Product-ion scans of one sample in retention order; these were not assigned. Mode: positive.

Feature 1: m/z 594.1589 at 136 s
73.048 42
74.047 4
74.097 19
91.058 100
92.058 10
167.056 23
222.740 6
239.096 16
240.096 9
268.980 5
269.979 5
285.009 36
286.011 30
299.063 18
300.064 18
303.023 6
304.022 6
345.978 5
355.071 15
356.069 23
418.993 4
419.996 7

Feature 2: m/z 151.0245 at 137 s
95.086 16
109.066 42
116.968 13
117.967 27
123.081 12
128.020 26
140.981 13
146.031 19
148.977 16
151.025 100

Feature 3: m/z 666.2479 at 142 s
57.071 10
73.012 2
73.928 8
73.932 4
73.955 6
74.097 100
74.889 6
74.893 4
75.036 4
89.005 2
162.962 3
223.836 4
403.783 4
558.279 4

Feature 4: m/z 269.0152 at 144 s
62.837 47
63.505 49
63.763 47
66.124 43
72.386 44
81.507 54
212.622 46
221.259 100
245.886 96
251.520 52

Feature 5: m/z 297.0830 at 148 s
73.048 17
91.058 24
225.043 13
265.019 7
266.999 35
279.754 10
280.727 21
281.052 13
283.031 100
283.298 9
284.302 10
286.019 7
286.884 7
287.705 13
287.989 12
289.073 11
291.691 13
292.753 9
292.793 16
292.984 10
294.105 44
295.226 35

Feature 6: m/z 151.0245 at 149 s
53.938 13
55.055 15
73.047 16
81.071 13
91.058 18
93.055 18
95.086 28
100.025 22
105.004 25
105.071 21
109.065 32
116.966 18
117.966 23
128.020 42
146.030 17
151.024 100

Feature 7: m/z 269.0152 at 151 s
150.189 69
176.133 69
189.010 63
223.848 92
245.888 100
248.143 64

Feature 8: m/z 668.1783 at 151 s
57.071 10
60.892 4
73.048 17
73.957 5
74.047 5
74.097 100
91.058 37
167.056 14
186.011 5
225.044 7
239.095 9
285.011 8
359.030 15
360.031 20

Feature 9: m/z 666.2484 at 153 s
57.071 11
74.097 100
216.867 11
303.316 3

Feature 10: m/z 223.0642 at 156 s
73.047 18
91.058 27
207.034 21
209.014 20
213.171 16
213.854 25
216.225 51
216.925 17
217.061 25
217.763 39
217.794 27
217.906 15
218.038 15
218.764 28
220.067 20
220.123 16
220.194 48
220.220 35
220.916 27
220.941 39
221.068 65
223.064 100

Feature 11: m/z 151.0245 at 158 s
58.025 16
105.004 23
109.065 30
117.967 24
128.020 38
151.025 100

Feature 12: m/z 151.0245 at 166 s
75.027 19
81.071 25
95.086 21
100.025 24
109.066 33
109.101 24
128.020 37
151.025 100

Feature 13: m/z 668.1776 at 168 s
57.071 9
73.047 16
74.097 100
91.058 43
167.055 17
225.045 8
271.701 8
276.085 11
359.027 13
621.118 12

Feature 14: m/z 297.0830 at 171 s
73.048 18
91.058 26
225.043 16
265.020 7
266.999 30
277.240 8
280.741 13
281.052 12
281.793 6
282.047 6
283.031 100
283.297 9
284.079 7
285.348 13
286.683 7
287.711 10
287.997 7
289.008 7
291.696 10
292.772 21
294.100 33
295.226 29

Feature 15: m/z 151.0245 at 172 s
95.050 23
105.140 23
116.966 36
128.020 59
151.024 100

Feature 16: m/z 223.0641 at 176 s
73.047 17
91.058 26
207.032 26
209.010 32
210.193 29
210.875 14
210.991 13
213.180 39
214.010 23
214.836 18
216.231 15
217.002 19
217.074 48
217.217 25
217.788 60
217.920 60
220.191 20
220.213 37
221.003 33
221.063 46
221.093 14
223.064 100

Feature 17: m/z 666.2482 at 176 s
57.071 11
67.062 5
72.877 9
73.958 5
74.097 100
75.033 12
75.037 5
75.991 6
200.792 6
365.986 9
396.835 10
438.176 11
447.208 10
552.693 13
565.513 11

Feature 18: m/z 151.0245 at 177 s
81.946 15
105.071 17
107.087 19
109.065 37
116.966 17
117.967 23
123.081 24
128.019 34
130.966 14
151.024 100

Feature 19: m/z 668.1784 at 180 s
57.071 6
73.048 16
74.097 100
91.058 34
107.039 4
167.056 12
189.858 4
225.043 7
239.094 7
285.011 5
359.029 13
360.030 14
506.308 5

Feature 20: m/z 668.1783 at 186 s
57.071 12
73.047 13
74.097 100
75.100 9
91.058 42
121.155 4
167.056 16
188.862 3
214.085 4
223.863 4
225.043 8
239.096 6
286.011 4
303.333 4
344.000 5
359.029 17
360.030 15

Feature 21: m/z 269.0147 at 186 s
216.771 100
216.797 58
245.888 53

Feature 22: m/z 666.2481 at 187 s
57.071 13
71.976 5
73.013 6
74.097 100
75.032 7
75.036 14
110.122 4
180.056 6
212.187 7
215.206 8
215.231 6
216.746 11
216.765 10
281.067 7
300.790 8
383.472 9
390.896 7
461.659 8
513.662 8
612.676 9
627.719 10
643.194 11

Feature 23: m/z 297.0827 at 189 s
73.048 12
91.058 27
216.870 14
264.895 26
267.000 38
269.129 24
276.217 18
279.953 20
280.735 68
281.053 17
282.239 13
283.031 100
283.292 10
283.350 11
285.355 65
286.910 23
288.195 13
289.261 20
289.292 14
290.103 14
294.108 33
295.328 13

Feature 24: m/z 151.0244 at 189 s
81.070 20
100.025 33
102.093 20
109.065 26
117.031 22
117.966 48
128.019 56
133.972 19
151.024 100

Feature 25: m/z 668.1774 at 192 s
57.071 13
61.070 4
73.048 18
74.097 100
75.101 4
91.058 36
92.058 4
92.087 4
149.045 6
158.036 4
167.056 15
191.950 4
216.785 28
225.043 7
239.097 5
240.094 5
303.314 5
359.030 12
360.028 10
428.934 4
470.300 4
470.385 4

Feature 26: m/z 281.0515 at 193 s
73.048 34
85.007 10
91.058 48
175.103 14
220.965 13
242.914 14
264.896 80
266.999 100
267.962 16
269.128 61
269.920 18
271.827 32
274.026 19
276.210 33
276.245 31
278.730 27
278.778 18
278.926 18
281.054 33

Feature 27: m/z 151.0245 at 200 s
105.071 28
109.066 46
116.001 28
117.967 31
128.020 76
140.983 36
146.029 32
151.024 100

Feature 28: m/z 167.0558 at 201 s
108.886 3
115.970 4
116.967 6
120.901 3
140.853 4
143.137 4
143.977 8
148.161 5
149.045 15
149.925 4
149.936 6
151.025 9
159.999 4
160.942 4
161.933 4
162.936 5
162.948 9
163.959 4
164.975 17
167.056 100

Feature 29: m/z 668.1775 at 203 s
57.071 13
73.048 17
74.097 100
91.058 34
149.045 4
167.056 11
223.881 7
225.044 7
239.097 5
285.010 5
342.992 4
359.030 15
360.030 12

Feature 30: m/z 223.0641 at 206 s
91.058 13
203.120 13
203.824 11
205.170 11
205.963 12
207.033 13
207.259 11
208.054 16
208.784 10
209.012 12
210.189 20
211.001 17
213.183 18
214.772 11
217.076 45
217.776 25
217.918 26
220.194 35
220.221 100
220.935 31
221.076 33
223.064 48

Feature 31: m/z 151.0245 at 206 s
71.310 37
74.382 44
98.348 47
117.967 69
128.020 73
137.201 50
151.024 100

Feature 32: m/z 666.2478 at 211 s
57.071 12
73.944 6
74.097 100
75.034 16
217.088 14
312.356 7
317.777 8
348.878 7
486.765 12
532.188 10
544.287 8
572.385 11
581.633 13

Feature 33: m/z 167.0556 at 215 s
115.970 3
116.967 5
143.977 10
149.045 12
151.024 7
163.957 4
164.983 12
167.056 100

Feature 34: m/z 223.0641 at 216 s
91.058 8
202.996 9
205.843 8
205.967 8
208.193 7
208.853 12
211.009 13
211.825 10
213.187 12
214.002 27
214.026 8
214.837 18
216.225 12
217.059 15
217.086 38
217.776 15
217.910 10
217.938 8
220.212 100
220.942 17
221.077 21
223.064 31

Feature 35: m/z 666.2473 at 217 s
57.071 9
71.979 6
72.876 14
74.097 100
93.909 6
143.134 8
264.092 9
277.048 11
400.469 11
486.312 12
491.528 14

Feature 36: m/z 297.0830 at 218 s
73.048 14
91.058 29
186.876 14
194.882 12
217.082 14
225.042 17
230.773 13
264.890 32
267.001 46
269.135 28
277.696 21
280.729 71
282.235 25
283.031 100
289.265 55
294.091 63

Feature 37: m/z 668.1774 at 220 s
57.071 10
73.048 13
74.097 100
75.101 7
79.100 4
91.058 39
127.108 5
167.056 18
222.114 5
225.044 10
239.095 6
285.010 7
286.009 6
336.182 4
359.029 16
360.030 16

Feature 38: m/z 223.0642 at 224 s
91.058 14
205.050 16
210.190 23
211.007 20
211.817 20
213.188 27
213.997 37
214.022 14
214.144 15
214.824 17
216.224 23
217.075 89
217.784 35
217.850 15
217.922 31
220.198 100
220.226 68
220.922 21
220.950 13
221.062 17
221.090 14
223.064 51

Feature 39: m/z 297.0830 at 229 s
73.047 20
91.058 29
245.754 16
264.884 18
266.999 50
268.935 16
269.111 18
269.141 24
273.274 17
276.235 15
279.964 39
280.720 40
280.756 39
283.031 100
285.332 31
286.902 32
287.701 20
289.265 47
289.299 23
291.686 71
294.111 63
295.338 20

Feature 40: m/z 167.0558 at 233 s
52.991 6
115.970 8
116.966 8
123.034 7
135.888 7
143.977 9
148.170 10
149.045 14
149.929 8
158.984 12
159.958 12
161.937 14
162.938 14
164.973 26
164.989 24
167.056 100

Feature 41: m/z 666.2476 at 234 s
57.071 11
72.877 5
74.097 100
75.034 15
75.988 8
217.103 8
220.232 8
248.095 8
285.914 8
445.419 11

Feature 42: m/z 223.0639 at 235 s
73.047 19
91.058 32
207.032 26
209.012 29
213.165 15
213.795 12
213.874 15
216.230 23
216.927 22
216.996 12
217.057 21
217.922 20
219.205 13
219.271 18
220.200 64
220.226 20
220.795 14
220.862 20
220.916 42
220.944 61
221.058 16
223.063 100

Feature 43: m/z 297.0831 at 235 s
51.933 7
73.047 24
79.929 6
91.058 26
92.990 7
163.189 10
188.029 8
225.043 14
228.795 9
262.870 11
264.889 21
266.999 37
269.136 14
272.262 11
278.937 12
280.726 47
281.051 20
283.031 100
285.829 14
289.281 30
294.112 42

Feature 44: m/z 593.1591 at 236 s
73.048 45
74.097 15
91.058 100
91.908 23
167.056 24
168.104 15
239.095 29
240.889 20
248.080 11
264.322 13
275.898 17
282.706 37
285.010 67
287.344 34
292.308 12
299.063 29
351.861 19
355.070 36
358.320 25
419.000 11
430.895 11
524.216 14

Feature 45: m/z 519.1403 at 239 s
73.047 28
91.058 56
148.164 13
149.045 17
163.958 12
166.011 43
167.056 60
168.111 38
225.043 13
283.029 16
289.268 17
291.678 17
294.094 23
299.062 100
303.324 15
304.151 17
341.885 19
344.975 34
348.110 27
494.127 14
499.528 15
510.515 13

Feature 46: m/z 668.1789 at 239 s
57.071 14
65.918 5
73.048 16
74.097 100
75.101 6
91.058 40
157.963 6
167.056 13
221.755 8
221.778 10
225.043 9
280.963 6
286.771 7
359.029 17
360.029 16

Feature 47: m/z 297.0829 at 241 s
73.048 25
91.058 31
217.088 17
223.041 14
233.052 16
264.891 21
267.000 44
269.134 21
274.273 18
276.224 19
278.728 16
279.956 19
280.727 62
281.053 17
282.252 24
283.031 100
283.295 18
286.906 42
289.264 23
289.295 20
291.678 79
294.124 17

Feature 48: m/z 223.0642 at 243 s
91.058 9
203.005 9
205.827 10
207.033 10
208.861 12
209.013 10
210.194 9
211.015 9
211.805 10
213.192 9
213.251 9
214.009 27
214.838 19
216.230 14
217.063 21
217.089 28
217.779 20
217.914 14
220.212 100
220.944 16
221.082 21
223.064 27

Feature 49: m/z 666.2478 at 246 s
57.071 7
67.035 5
71.977 10
72.875 22
74.097 100
75.035 11
75.990 7
314.308 9
427.308 9
440.475 11
571.978 13
592.436 12

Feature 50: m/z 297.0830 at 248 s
73.048 13
91.058 33
225.043 12
264.798 10
264.869 10
267.000 32
269.120 11
270.096 10
276.217 19
278.796 11
278.903 11
280.714 20
280.750 35
281.053 17
282.252 12
283.030 100
285.341 31
285.830 17
286.901 26
289.263 25
294.087 15
294.118 17

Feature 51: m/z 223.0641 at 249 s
73.048 13
91.058 27
207.033 21
209.013 26
213.026 10
213.856 14
216.079 11
216.214 21
216.926 24
216.991 10
217.077 11
217.775 11
217.795 15
217.904 11
219.200 12
220.058 14
220.201 59
220.225 14
220.932 95
221.055 16
223.064 100

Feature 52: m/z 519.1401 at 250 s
73.048 17
91.058 34
149.046 10
166.006 18
166.021 14
167.056 56
168.100 13
168.115 18
225.043 12
283.030 13
286.914 9
289.282 13
294.095 15
294.128 10
299.062 100
306.758 9
344.976 28
415.034 9
417.220 10
427.977 13
462.280 10
503.659 10

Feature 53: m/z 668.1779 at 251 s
57.071 16
73.048 16
74.097 100
75.100 6
91.058 35
167.056 14
168.057 5
285.012 6
303.331 12
359.030 16
360.030 19
480.335 5
554.732 6
646.624 5

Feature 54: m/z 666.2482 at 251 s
54.041 3
57.071 12
73.929 10
73.956 6
74.097 100
75.035 4
99.049 4
114.063 4
198.068 4
204.977 4
266.309 5
371.241 5
389.083 6
506.000 5
519.129 6
532.565 6

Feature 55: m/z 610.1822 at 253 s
73.048 44
91.058 100
91.904 19
91.910 23
166.017 25
167.056 37
168.104 24
215.255 15
237.296 15
239.095 47
240.891 28
282.701 44
285.010 68
287.348 45
289.752 19
294.124 15
299.064 38
351.861 44
355.070 67
358.324 41
414.879 14
418.998 16

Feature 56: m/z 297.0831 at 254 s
73.048 15
91.058 26
219.873 11
267.000 34
268.837 13
269.129 33
279.943 17
280.734 70
281.112 15
282.230 15
283.030 100
285.355 65
286.903 35
288.189 19
289.259 18
291.696 29
294.107 33

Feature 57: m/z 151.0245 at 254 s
95.111 24
109.065 54
117.967 50
123.081 25
128.019 63
151.024 100

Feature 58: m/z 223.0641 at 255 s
198.974 20
203.000 19
203.123 25
205.179 37
205.895 19
208.071 18
210.263 18
210.995 27
211.822 24
213.184 29
213.243 19
213.987 18
214.012 93
214.832 37
216.223 24
217.069 100
217.788 21
217.848 30
219.866 20
220.210 42
220.927 34
223.064 55

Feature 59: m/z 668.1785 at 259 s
57.071 12
73.048 22
74.097 100
85.025 5
91.058 42
167.056 17
223.917 13
225.042 7
239.095 7
242.079 6
342.994 6
359.029 18
360.030 13
487.917 6

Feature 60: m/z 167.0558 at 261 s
95.050 2
107.087 3
115.970 4
116.967 7
138.986 4
143.977 11
149.046 15
151.024 6
167.056 100

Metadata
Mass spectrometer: Q Exactive HF
Run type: standard
Dataset: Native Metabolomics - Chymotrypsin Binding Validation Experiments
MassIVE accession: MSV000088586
